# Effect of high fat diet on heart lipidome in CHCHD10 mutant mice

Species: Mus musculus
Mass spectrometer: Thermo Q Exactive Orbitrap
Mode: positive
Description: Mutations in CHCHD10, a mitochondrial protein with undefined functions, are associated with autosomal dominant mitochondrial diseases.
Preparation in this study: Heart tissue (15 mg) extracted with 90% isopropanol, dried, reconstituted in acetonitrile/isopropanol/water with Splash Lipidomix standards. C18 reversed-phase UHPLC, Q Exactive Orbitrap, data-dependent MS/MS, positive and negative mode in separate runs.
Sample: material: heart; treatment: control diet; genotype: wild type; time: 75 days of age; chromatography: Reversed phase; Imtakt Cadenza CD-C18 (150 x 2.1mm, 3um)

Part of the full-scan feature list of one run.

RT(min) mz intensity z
18.48 865.642 9.8e5 -
18.50 753.561 4.2e6 -
18.50 652.509 3.3e6 -
18.50 732.557 1.4e6 -
18.52 770.605 3.7e6 1
18.52 879.657 2.5e6 -
18.54 779.577 2.2e6 -
18.54 742.537 1.8e6 -
18.55 792.412 3.1e6 -
18.57 830.508 2.9e6 -
18.57 711.568 1.2e6 -
18.59 844.621 2.2e6 -
18.59 866.587 1.9e6 1
18.61 579.535 4.1e6 1
18.61 816.539 3.5e6 -
18.65 738.541 4.3e6 -
18.65 841.580 1.8e6 -
18.65 831.512 1.8e6 -
18.65 838.559 1.5e6 -
18.69 1092.846 1.5e6 -
18.73 824.555 5.0e6 1
18.73 797.587 2.8e6 -
18.73 816.575 2.0e6 -
18.73 802.572 1.9e6 -
18.73 702.543 1.8e6 -
18.73 870.595 1.7e6 -
18.73 702.580 1.6e6 -
18.73 609.524 1.1e6 -
18.73 764.596 5.5e5 -
18.75 772.524 4.9e6 1
18.75 765.563 1.4e6 -
18.75 742.573 9.2e5 -
18.75 772.584 9.1e5 -
18.77 782.567 5.2e6 -
18.77 798.596 3.5e6 1
18.77 768.587 3.4e6 1
18.77 531.407 2.0e6 1
18.77 856.580 1.9e6 1
18.77 740.522 1.4e6 -
18.78 832.582 4.6e6 -
18.78 798.538 1.7e6 1
18.78 779.570 1.3e6 -
18.78 756.551 1.1e6 1
18.78 770.598 1.1e6 -
18.78 767.540 9.7e5 -
18.80 809.650 4.1e6 -
18.80 846.634 3.5e6 1
18.80 888.646 1.9e6 -
18.80 884.614 1.5e6 -
18.80 696.650 1.3e6 1
18.80 665.513 1.1e6 -
18.80 789.564 9.3e5 -
18.80 388.341 7.0e5 -
18.82 577.520 1.9e6 -
18.82 337.273 1.6e6 -
18.82 631.566 1.3e6 -
18.84 806.510 2.6e6 1
18.84 648.507 1.0e6 -
18.86 806.604 1.9e6 1
18.86 341.305 5.0e5 -
18.88 869.671 5.6e6 1
18.90 855.657 3.1e6 1
18.90 784.664 2.7e6 -
18.90 385.273 1.6e6 -
18.92 738.544 5.5e6 1
18.92 653.550 1.7e6 -
18.92 603.534 6.3e5 -
18.96 836.745 3.1e6 -
18.98 732.555 3.5e6 1
19.00 764.559 3.2e6 1
19.00 874.573 2.1e6 -
19.00 1049.829 1.8e6 -
19.00 721.583 1.7e6 -
19.01 894.666 1.0e6 -
19.01 783.639 1.0e6 -
19.01 762.544 8.9e5 -
19.03 599.503 2.1e6 -
19.05 372.318 1.2e6 -
19.05 632.524 1.1e6 -
19.05 850.570 8.8e5 -
19.05 803.628 8.5e5 -
19.05 669.333 8.0e5 -
19.05 818.569 7.0e5 -
19.07 814.541 3.2e6 1
19.07 766.572 2.4e6 1
19.07 651.534 1.2e6 -
19.07 532.411 1.0e6 -
19.09 832.584 2.0e6 1
19.09 767.604 1.5e6 -
19.09 816.584 8.8e5 -
19.09 782.602 5.7e5 -
19.11 785.584 1.0e6 -
19.13 797.653 5.1e6 1
19.13 531.407 2.6e6 -
19.13 708.556 2.4e6 1
19.13 829.679 2.2e6 -
19.13 560.500 2.0e6 -
19.13 791.568 1.1e6 -
19.13 845.675 9.7e5 -
19.13 782.508 8.1e5 -
